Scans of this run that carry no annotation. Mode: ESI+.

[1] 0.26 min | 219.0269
pico 219.0276 intens. 100;
pico 209.0479 intens. 6;
pico 200.0383 intens. 9;
pico 178.0533 intens. 5;
pico 173.0293 intens. 8;
pico 172.9565 intens. 7;
pico 172.0991 intens. 8;
pico 160.1023 intens. 5;
pico 156.9995 intens. 6;
pico 145.1051 intens. 6

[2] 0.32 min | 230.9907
pico 229.1546 intens. 94;
pico 229.0895 intens. 44;
pico 214.0594 intens. 43;
pico 187.1088 intens. 74;
pico 186.1096 intens. 98;
pico 186.0569 intens. 55;
pico 157.9932 intens. 100;
pico 131.9735 intens. 62;
pico 127.0310 intens. 80;
pico 113.9609 intens. 45

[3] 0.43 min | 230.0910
pico 230.0905 intens. 100;
pico 214.0630 intens. 56;
pico 213.0569 intens. 33;
pico 187.0710 intens. 20;
pico 187.0371 intens. 32;
pico 183.0783 intens. 18;
pico 175.0391 intens. 70;
pico 159.0426 intens. 25;
pico 142.0844 intens. 30;
pico 115.0559 intens. 21

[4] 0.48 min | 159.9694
pico 159.9696 intens. 100;
pico 141.9557 intens. 45;
pico 136.0178 intens. 11;
pico 131.9705 intens. 6;
pico 128.9474 intens. 19;
pico 119.0187 intens. 8;
pico 113.9640 intens. 5;
pico 106.9914 intens. 7;
pico 97.9656 intens. 15;
pico 96.0919 intens. 11

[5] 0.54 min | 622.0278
pico 622.0294 intens. 100;
pico 541.8246 intens. 5;
pico 499.9977 intens. 4;
pico 426.0059 intens. 6;
pico 393.9721 intens. 10;
pico 353.0881 intens. 5;
pico 289.0898 intens. 15;
pico 274.9367 intens. 6;
pico 273.0166 intens. 4;
pico 227.9197 intens. 4

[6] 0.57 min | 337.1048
pico 337.1006 intens. 100;
pico 335.0780 intens. 7;
pico 274.9838 intens. 12;
pico 263.0643 intens. 9;
pico 223.0423 intens. 6;
pico 203.0287 intens. 6;
pico 191.0335 intens. 6;
pico 190.9880 intens. 8;
pico 177.1053 intens. 13;
pico 142.0461 intens. 8

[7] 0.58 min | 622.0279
pico 622.0289 intens. 100;
pico 558.0239 intens. 7;
pico 540.0151 intens. 8;
pico 456.9962 intens. 6;
pico 413.9783 intens. 9;
pico 393.9638 intens. 8;
pico 373.9600 intens. 6;
pico 290.0879 intens. 9;
pico 275.0208 intens. 9;
pico 247.9243 intens. 12

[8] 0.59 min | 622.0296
pico 622.0285 intens. 100;
pico 540.0151 intens. 11;
pico 441.9226 intens. 5;
pico 298.9896 intens. 6;
pico 289.0912 intens. 16;
pico 241.9430 intens. 7;
pico 233.0058 intens. 5;
pico 226.9686 intens. 5;
pico 163.0381 intens. 6;
pico 143.0046 intens. 5

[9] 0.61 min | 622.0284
pico 622.0295 intens. 100;
pico 540.0042 intens. 7;
pico 455.9826 intens. 7;
pico 406.7401 intens. 5;
pico 392.9061 intens. 5;
pico 371.9647 intens. 5;
pico 309.9827 intens. 4;
pico 289.0877 intens. 11;
pico 269.9362 intens. 4;
pico 204.9563 intens. 4

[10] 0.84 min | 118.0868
pico 118.0850 intens. 100;
pico 76.9361 intens. 5

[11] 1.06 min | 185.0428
pico 185.0409 intens. 100;
pico 181.9508 intens. 9;
pico 179.9670 intens. 8;
pico 161.9754 intens. 8;
pico 160.9716 intens. 9;
pico 140.0002 intens. 10;
pico 128.9476 intens. 9;
pico 120.9513 intens. 12;
pico 117.9830 intens. 10;
pico 113.9615 intens. 9

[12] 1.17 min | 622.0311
pico 622.0267 intens. 100;
pico 614.5400 intens. 6;
pico 540.0081 intens. 7;
pico 479.4661 intens. 7;
pico 478.0031 intens. 7;
pico 470.1276 intens. 6;
pico 415.9825 intens. 7;
pico 331.9477 intens. 12;
pico 329.9590 intens. 6;
pico 246.9229 intens. 8

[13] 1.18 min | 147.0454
pico 147.0427 intens. 100;
pico 144.0618 intens. 10;
pico 130.0089 intens. 13;
pico 119.9732 intens. 7;
pico 119.0477 intens. 21;
pico 113.9576 intens. 4;
pico 104.0122 intens. 4;
pico 91.0547 intens. 5;
pico 87.9543 intens. 3;
pico 77.0402 intens. 6

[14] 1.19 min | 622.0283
pico 622.0308 intens. 100;
pico 581.0340 intens. 5;
pico 540.0325 intens. 9;
pico 540.0045 intens. 10;
pico 477.9973 intens. 5;
pico 393.9586 intens. 8;
pico 335.0493 intens. 5;
pico 331.9563 intens. 8;
pico 309.9559 intens. 5;
pico 212.9202 intens. 6

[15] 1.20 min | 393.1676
pico 393.1671 intens. 100;
pico 311.0968 intens. 11;
pico 308.7164 intens. 10;
pico 308.1506 intens. 41;
pico 293.0834 intens. 12;
pico 246.0802 intens. 15;
pico 233.1018 intens. 12;
pico 232.0950 intens. 49;
pico 207.0127 intens. 11;
pico 171.0667 intens. 32

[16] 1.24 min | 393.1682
pico 393.1677 intens. 75;
pico 385.1558 intens. 8;
pico 234.1129 intens. 96;
pico 233.0957 intens. 9;
pico 232.1466 intens. 9;
pico 232.0966 intens. 100;
pico 189.0813 intens. 13;
pico 171.0674 intens. 12;
pico 118.0315 intens. 11;
pico 85.0278 intens. 18

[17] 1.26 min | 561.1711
pico 249.1234 intens. 3;
pico 206.1001 intens. 19;
pico 205.0965 intens. 78;
pico 189.0752 intens. 27;
pico 188.0718 intens. 100;
pico 159.0937 intens. 4;
pico 146.0608 intens. 21;
pico 144.0832 intens. 7;
pico 130.0649 intens. 3;
pico 118.0660 intens. 3

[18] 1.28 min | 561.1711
pico 206.0991 intens. 14;
pico 205.0979 intens. 100;
pico 189.0750 intens. 12;
pico 188.0714 intens. 84;
pico 159.0900 intens. 4;
pico 147.0657 intens. 2;
pico 146.0592 intens. 17;
pico 144.0808 intens. 3;
pico 118.0673 intens. 3

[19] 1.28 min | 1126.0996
pico 923.0151 intens. 7;
pico 922.0045 intens. 34;
pico 449.2153 intens. 3;
pico 211.0836 intens. 2;
pico 206.1008 intens. 11;
pico 205.0980 intens. 100;
pico 189.0747 intens. 6;
pico 188.0712 intens. 56;
pico 177.0533 intens. 3;
pico 146.0615 intens. 3

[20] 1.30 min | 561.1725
pico 206.1008 intens. 13;
pico 205.0974 intens. 98;
pico 189.0746 intens. 12;
pico 188.0709 intens. 100;
pico 159.0920 intens. 5;
pico 147.0440 intens. 9;
pico 146.0603 intens. 23;
pico 144.0788 intens. 4;
pico 132.0833 intens. 4;
pico 118.0652 intens. 5

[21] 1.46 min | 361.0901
pico 361.0910 intens. 100;
pico 359.2254 intens. 14;
pico 314.7638 intens. 7;
pico 175.1052 intens. 8;
pico 175.0443 intens. 7;
pico 165.0552 intens. 11;
pico 163.0699 intens. 7;
pico 156.0768 intens. 6;
pico 147.0434 intens. 14;
pico 86.0952 intens. 6

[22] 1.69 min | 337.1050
pico 337.1047 intens. 100;
pico 291.0618 intens. 8;
pico 275.0634 intens. 7;
pico 271.0794 intens. 10;
pico 245.0460 intens. 12;
pico 239.0689 intens. 8;
pico 214.8775 intens. 10;
pico 189.0705 intens. 10;
pico 181.0519 intens. 8;
pico 137.0634 intens. 9

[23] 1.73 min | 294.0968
pico 285.8012 intens. 18;
pico 266.9946 intens. 11;
pico 262.9810 intens. 14;
pico 251.0673 intens. 18;
pico 174.9979 intens. 12;
pico 147.0451 intens. 100;
pico 145.0321 intens. 23;
pico 138.1503 intens. 12;
pico 109.1049 intens. 12;
pico 105.0224 intens. 15

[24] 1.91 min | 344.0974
pico 344.0952 intens. 18;
pico 283.1417 intens. 4;
pico 283.0822 intens. 4;
pico 234.9905 intens. 3;
pico 219.0174 intens. 4;
pico 192.9823 intens. 3;
pico 149.0927 intens. 4;
pico 135.0628 intens. 11;
pico 134.0596 intens. 100;
pico 116.0519 intens. 3

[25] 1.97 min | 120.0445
pico 120.0444 intens. 100;
pico 96.9952 intens. 25

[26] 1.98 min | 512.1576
pico 509.1338 intens. 13;
pico 392.1396 intens. 13;
pico 391.1386 intens. 21;
pico 294.0633 intens. 10;
pico 248.0566 intens. 10;
pico 230.0878 intens. 38;
pico 229.0860 intens. 100;
pico 193.0570 intens. 15;
pico 187.0394 intens. 16;
pico 175.0387 intens. 16

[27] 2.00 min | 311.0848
pico 289.0709 intens. 11;
pico 288.0670 intens. 48;
pico 279.0629 intens. 12;
pico 270.0604 intens. 10;
pico 237.0269 intens. 12;
pico 219.0168 intens. 14;
pico 194.0506 intens. 8;
pico 193.0485 intens. 100;
pico 151.0407 intens. 8;
pico 131.0010 intens. 10

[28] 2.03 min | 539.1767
pico 510.0125 intens. 11;
pico 379.1327 intens. 8;
pico 378.1279 intens. 15;
pico 377.1230 intens. 100;
pico 359.1083 intens. 12;
pico 331.0814 intens. 28;
pico 329.1003 intens. 8;
pico 281.0763 intens. 8;
pico 267.1018 intens. 8;
pico 211.1730 intens. 8

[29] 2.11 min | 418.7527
pico 418.7566 intens. 100;
pico 362.2258 intens. 9;
pico 277.0331 intens. 8;
pico 266.1648 intens. 8;
pico 235.1727 intens. 11;
pico 223.1398 intens. 9;
pico 189.1289 intens. 10;
pico 173.1311 intens. 9;
pico 166.0614 intens. 11;
pico 129.1026 intens. 16

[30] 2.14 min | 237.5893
pico 231.0946 intens. 7;
pico 230.0978 intens. 41;
pico 204.0735 intens. 12;
pico 203.0714 intens. 100;
pico 187.0386 intens. 7;
pico 186.1044 intens. 29;
pico 175.0390 intens. 15;
pico 147.0451 intens. 7;
pico 131.0515 intens. 4;
pico 127.0325 intens. 41

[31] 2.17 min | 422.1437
pico 422.1463 intens. 12;
pico 261.0943 intens. 5;
pico 260.1276 intens. 8;
pico 260.0924 intens. 44;
pico 242.1203 intens. 11;
pico 188.0709 intens. 7;
pico 176.0725 intens. 16;
pico 135.0639 intens. 9;
pico 134.0602 intens. 100;
pico 85.0273 intens. 3

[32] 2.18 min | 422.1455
pico 420.1256 intens. 4;
pico 324.0851 intens. 5;
pico 270.0812 intens. 4;
pico 260.1310 intens. 10;
pico 260.0927 intens. 63;
pico 242.1193 intens. 11;
pico 188.0739 intens. 6;
pico 176.0722 intens. 9;
pico 135.0619 intens. 7;
pico 134.0604 intens. 100

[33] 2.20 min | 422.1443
pico 420.1420 intens. 13;
pico 260.1321 intens. 10;
pico 260.0897 intens. 20;
pico 243.1571 intens. 9;
pico 225.1471 intens. 18;
pico 188.0712 intens. 12;
pico 167.0703 intens. 11;
pico 163.0746 intens. 10;
pico 145.0494 intens. 8;
pico 134.0591 intens. 100

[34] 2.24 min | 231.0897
pico 231.0923 intens. 100;
pico 222.0870 intens. 41;
pico 219.0754 intens. 28;
pico 215.0653 intens. 60;
pico 214.0578 intens. 32;
pico 185.0549 intens. 30;
pico 177.1261 intens. 53;
pico 175.0384 intens. 65;
pico 158.0671 intens. 39;
pico 155.0856 intens. 29

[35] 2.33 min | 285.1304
pico 285.1300 intens. 100;
pico 268.1350 intens. 4;
pico 252.0662 intens. 5;
pico 242.0428 intens. 4;
pico 224.0600 intens. 7;
pico 221.0629 intens. 5;
pico 185.0944 intens. 4;
pico 174.0497 intens. 4;
pico 151.0404 intens. 4;
pico 99.0543 intens. 4

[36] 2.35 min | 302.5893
pico 284.0677 intens. 36;
pico 281.0936 intens. 56;
pico 279.0405 intens. 62;
pico 259.0962 intens. 42;
pico 237.0299 intens. 66;
pico 224.1057 intens. 78;
pico 219.0166 intens. 72;
pico 191.0385 intens. 42;
pico 105.0327 intens. 100;
pico 81.0368 intens. 37

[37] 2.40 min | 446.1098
pico 402.1163 intens. 72;
pico 327.0822 intens. 100;
pico 272.9958 intens. 66;
pico 270.1373 intens. 66;
pico 197.1142 intens. 87;
pico 181.0474 intens. 68;
pico 179.1107 intens. 62;
pico 147.0826 intens. 89;
pico 127.0343 intens. 70;
pico 86.0974 intens. 72

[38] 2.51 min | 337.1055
pico 337.1036 intens. 100;
pico 299.0898 intens. 4;
pico 297.0871 intens. 4;
pico 233.1297 intens. 5;
pico 213.1000 intens. 11;
pico 176.0645 intens. 4;
pico 168.0594 intens. 4;
pico 165.0707 intens. 4;
pico 158.0622 intens. 5;
pico 111.0788 intens. 5

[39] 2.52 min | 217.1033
pico 217.1012 intens. 10;
pico 215.0287 intens. 4;
pico 171.0101 intens. 3;
pico 135.0630 intens. 19;
pico 134.0600 intens. 69;
pico 133.0983 intens. 3;
pico 127.0349 intens. 3;
pico 121.0652 intens. 100;
pico 121.0327 intens. 5;
pico 105.1449 intens. 7

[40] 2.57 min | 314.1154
pico 282.0973 intens. 31;
pico 236.0763 intens. 15;
pico 229.0796 intens. 14;
pico 215.0821 intens. 14;
pico 184.0683 intens. 12;
pico 157.1065 intens. 15;
pico 149.0597 intens. 100;
pico 137.1342 intens. 13;
pico 105.0309 intens. 19;
pico 97.9914 intens. 14

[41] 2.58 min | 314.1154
pico 282.0855 intens. 12;
pico 273.0936 intens. 24;
pico 201.0897 intens. 13;
pico 185.0403 intens. 11;
pico 177.0502 intens. 11;
pico 168.0504 intens. 14;
pico 149.0595 intens. 100;
pico 105.0342 intens. 16;
pico 98.0335 intens. 14;
pico 95.0521 intens. 16

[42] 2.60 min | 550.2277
pico 511.2034 intens. 4;
pico 404.1690 intens. 11;
pico 243.1247 intens. 11;
pico 242.1187 intens. 100;
pico 225.1091 intens. 22;
pico 224.1077 intens. 98;
pico 213.0912 intens. 10;
pico 203.0714 intens. 4;
pico 106.0367 intens. 5;
pico 105.0336 intens. 26

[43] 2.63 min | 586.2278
pico 586.2284 intens. 100;
pico 382.1717 intens. 2;
pico 381.1736 intens. 9;
pico 380.1707 intens. 54;
pico 218.1179 intens. 25;
pico 207.0648 intens. 13;
pico 200.1078 intens. 4;
pico 175.0395 intens. 13;
pico 174.0918 intens. 4;
pico 119.0491 intens. 2

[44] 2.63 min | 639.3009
pico 476.2810 intens. 20;
pico 475.2664 intens. 100;
pico 458.2585 intens. 23;
pico 457.2625 intens. 52;
pico 445.2693 intens. 29;
pico 439.2404 intens. 33;
pico 433.2605 intens. 17;
pico 427.2432 intens. 19;
pico 393.2425 intens. 17;
pico 341.2116 intens. 17

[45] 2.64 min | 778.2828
pico 778.2815 intens. 100;
pico 649.2340 intens. 19;
pico 631.2433 intens. 9;
pico 315.1604 intens. 10;
pico 297.1502 intens. 10;
pico 245.0988 intens. 8;
pico 241.0889 intens. 11;
pico 237.0543 intens. 8;
pico 219.0472 intens. 8;
pico 145.0640 intens. 12

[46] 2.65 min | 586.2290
pico 586.2284 intens. 100;
pico 381.1734 intens. 16;
pico 380.1699 intens. 62;
pico 219.1248 intens. 3;
pico 218.1189 intens. 19;
pico 208.0705 intens. 4;
pico 207.0651 intens. 20;
pico 176.0422 intens. 4;
pico 175.0377 intens. 10;
pico 174.0920 intens. 3

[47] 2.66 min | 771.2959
pico 771.2967 intens. 100;
pico 531.1898 intens. 7;
pico 530.1870 intens. 28;
pico 513.1812 intens. 12;
pico 512.1815 intens. 16;
pico 242.1240 intens. 4;
pico 225.1089 intens. 12;
pico 224.1074 intens. 55;
pico 121.0654 intens. 14;
pico 105.0342 intens. 12

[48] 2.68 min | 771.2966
pico 771.2985 intens. 100;
pico 628.7448 intens. 16;
pico 531.1834 intens. 19;
pico 530.1957 intens. 48;
pico 530.1685 intens. 33;
pico 265.0996 intens. 18;
pico 242.1059 intens. 16;
pico 224.1084 intens. 45;
pico 215.0573 intens. 14;
pico 121.0648 intens. 28

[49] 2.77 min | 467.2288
pico 465.1200 intens. 9;
pico 303.0870 intens. 100;
pico 277.1017 intens. 9;
pico 201.1683 intens. 8;
pico 177.0577 intens. 24;
pico 153.0167 intens. 11;
pico 145.0977 intens. 8;
pico 120.0931 intens. 7;
pico 115.0541 intens. 9;
pico 105.0212 intens. 7

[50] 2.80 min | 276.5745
pico 256.0659 intens. 37;
pico 208.0713 intens. 31;
pico 207.0645 intens. 100;
pico 203.0700 intens. 48;
pico 203.0228 intens. 57;
pico 175.0403 intens. 43;
pico 161.0155 intens. 34;
pico 158.9948 intens. 23;
pico 147.0474 intens. 27;
pico 143.0021 intens. 26

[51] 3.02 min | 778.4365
pico 778.4370 intens. 100;
pico 775.2661 intens. 11;
pico 580.0804 intens. 8;
pico 577.3025 intens. 8;
pico 525.0959 intens. 9;
pico 387.2166 intens. 9;
pico 356.0823 intens. 15;
pico 224.1112 intens. 10;
pico 207.0573 intens. 12;
pico 148.0737 intens. 8

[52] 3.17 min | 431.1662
pico 431.1627 intens. 100;
pico 394.1118 intens. 20;
pico 359.1270 intens. 24;
pico 314.1310 intens. 26;
pico 245.0601 intens. 19;
pico 216.0658 intens. 15;
pico 183.1132 intens. 62;
pico 183.0816 intens. 24;
pico 165.1069 intens. 52;
pico 127.0407 intens. 18

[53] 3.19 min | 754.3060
pico 754.3057 intens. 99;
pico 593.2612 intens. 7;
pico 592.2497 intens. 16;
pico 381.1713 intens. 29;
pico 380.1703 intens. 100;
pico 218.1182 intens. 43;
pico 214.0956 intens. 6;
pico 213.0918 intens. 62;
pico 195.0815 intens. 10;
pico 185.0983 intens. 10

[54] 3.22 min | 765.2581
pico 702.2101 intens. 24;
pico 701.2139 intens. 100;
pico 581.1898 intens. 13;
pico 511.1751 intens. 21;
pico 501.2194 intens. 12;
pico 483.2310 intens. 16;
pico 483.2037 intens. 20;
pico 465.1944 intens. 11;
pico 453.1928 intens. 12;
pico 439.2222 intens. 11

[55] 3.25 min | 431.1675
pico 272.0882 intens. 8;
pico 259.1258 intens. 7;
pico 256.0861 intens. 6;
pico 222.0785 intens. 7;
pico 205.0914 intens. 8;
pico 201.1345 intens. 7;
pico 184.1162 intens. 14;
pico 184.0749 intens. 7;
pico 183.1137 intens. 100;
pico 121.0630 intens. 6

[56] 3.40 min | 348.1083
pico 348.1051 intens. 100;
pico 321.0856 intens. 7;
pico 320.0776 intens. 45;
pico 275.0772 intens. 14;
pico 274.0716 intens. 48;
pico 266.1218 intens. 8;
pico 259.0435 intens. 7;
pico 258.0790 intens. 17;
pico 246.0736 intens. 9;
pico 232.0666 intens. 7

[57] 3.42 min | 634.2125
pico 634.2195 intens. 37;
pico 631.2603 intens. 23;
pico 375.0908 intens. 21;
pico 357.0796 intens. 26;
pico 249.0589 intens. 17;
pico 242.1187 intens. 93;
pico 224.1060 intens. 100;
pico 133.1001 intens. 21;
pico 127.0380 intens. 17;
pico 105.0321 intens. 39

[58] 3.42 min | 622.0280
pico 622.0273 intens. 100;
pico 445.2625 intens. 7;
pico 349.1466 intens. 12;
pico 294.1105 intens. 12;
pico 273.1577 intens. 7;
pico 270.0042 intens. 8;
pico 187.0709 intens. 8;
pico 173.1287 intens. 8;
pico 137.0635 intens. 8;
pico 127.0361 intens. 9

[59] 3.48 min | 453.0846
pico 453.0799 intens. 4;
pico 246.0883 intens. 5;
pico 245.0801 intens. 45;
pico 204.0738 intens. 13;
pico 203.0711 intens. 100;
pico 187.0383 intens. 7;
pico 175.0372 intens. 14

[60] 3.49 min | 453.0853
pico 453.0897 intens. 3;
pico 288.0843 intens. 6;
pico 246.0857 intens. 5;
pico 245.0813 intens. 39;
pico 204.0734 intens. 11;
pico 203.0706 intens. 100;
pico 187.0393 intens. 9;
pico 175.0390 intens. 9

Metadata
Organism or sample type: Citrus sinensis
Mass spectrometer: maXis 4G
Preparation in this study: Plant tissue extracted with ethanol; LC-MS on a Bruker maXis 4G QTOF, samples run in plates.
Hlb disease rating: 2
Health: Unclassified
Material: Roots
Genotype: rootstock: Swingle
Strain: Valencia
Data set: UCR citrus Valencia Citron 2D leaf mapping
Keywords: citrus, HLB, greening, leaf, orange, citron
